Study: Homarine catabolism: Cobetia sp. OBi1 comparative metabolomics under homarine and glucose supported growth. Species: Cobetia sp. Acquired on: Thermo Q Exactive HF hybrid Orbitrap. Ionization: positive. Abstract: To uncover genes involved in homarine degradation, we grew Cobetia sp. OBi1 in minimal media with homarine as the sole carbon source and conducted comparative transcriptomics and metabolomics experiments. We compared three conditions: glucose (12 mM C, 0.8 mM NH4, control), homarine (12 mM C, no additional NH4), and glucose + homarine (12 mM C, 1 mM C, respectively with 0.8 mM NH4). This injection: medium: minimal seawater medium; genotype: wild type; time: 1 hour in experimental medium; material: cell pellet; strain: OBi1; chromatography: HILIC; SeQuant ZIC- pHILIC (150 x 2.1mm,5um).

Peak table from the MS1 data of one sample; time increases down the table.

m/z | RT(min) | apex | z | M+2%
240.143 | 16.94 | 1.0e4 | - | -
324.159 | 16.94 | 1.0e4 | - | -
227.101 | 16.94 | 9.8e3 | - | -
179.011 | 16.94 | 9.7e3 | - | -
251.985 | 16.94 | 9.6e3 | - | -
183.161 | 16.94 | 9.5e3 | - | -
252.046 | 16.94 | 9.5e3 | - | -
230.085 | 16.94 | 9.3e3 | - | -
193.134 | 16.94 | 9.1e3 | - | -
234.185 | 16.94 | 8.7e3 | - | -
204.913 | 16.94 | 8.5e3 | - | -
214.180 | 16.94 | 8.4e3 | - | -
270.149 | 16.94 | 8.3e3 | - | -
284.128 | 16.94 | 8.1e3 | - | -
157.029 | 16.94 | 8.1e3 | - | -
166.098 | 16.94 | 8.1e3 | - | -
234.134 | 16.94 | 8.0e3 | - | -
115.087 | 16.98 | 8.4e4 | - | -
247.179 | 16.98 | 5.1e4 | - | -
157.097 | 16.98 | 1.0e4 | - | -
340.084 | 16.98 | 9.2e3 | - | -
189.135 | 16.99 | 1.7e4 | - | -
112.113 | 16.99 | 1.2e4 | - | -
428.037 | 17.03 | 1.0e4 | - | -
492.324 | 17.03 | 8.9e3 | - | -
224.100 | 17.03 | 8.2e3 | - | -
198.008 | 17.03 | 7.9e3 | - | -
144.102 | 17.05 | 4.0e4 | - | -
429.016 | 17.05 | 1.6e4 | - | -
150.027 | 17.05 | 1.4e4 | - | -
216.096 | 17.05 | 8.6e3 | - | -
73.085 | 17.05 | 8.0e3 | - | -
250.942 | 17.06 | 1.3e4 | - | -
422.869 | 17.06 | 9.2e3 | - | -
174.113 | 17.06 | 8.0e3 | - | -
112.040 | 17.12 | 9.3e3 | - | -
252.940 | 17.13 | 9.1e3 | - | -
180.109 | 17.15 | 1.2e4 | - | -
297.050 | 17.15 | 1.2e4 | - | -
397.974 | 17.15 | 9.4e3 | - | -
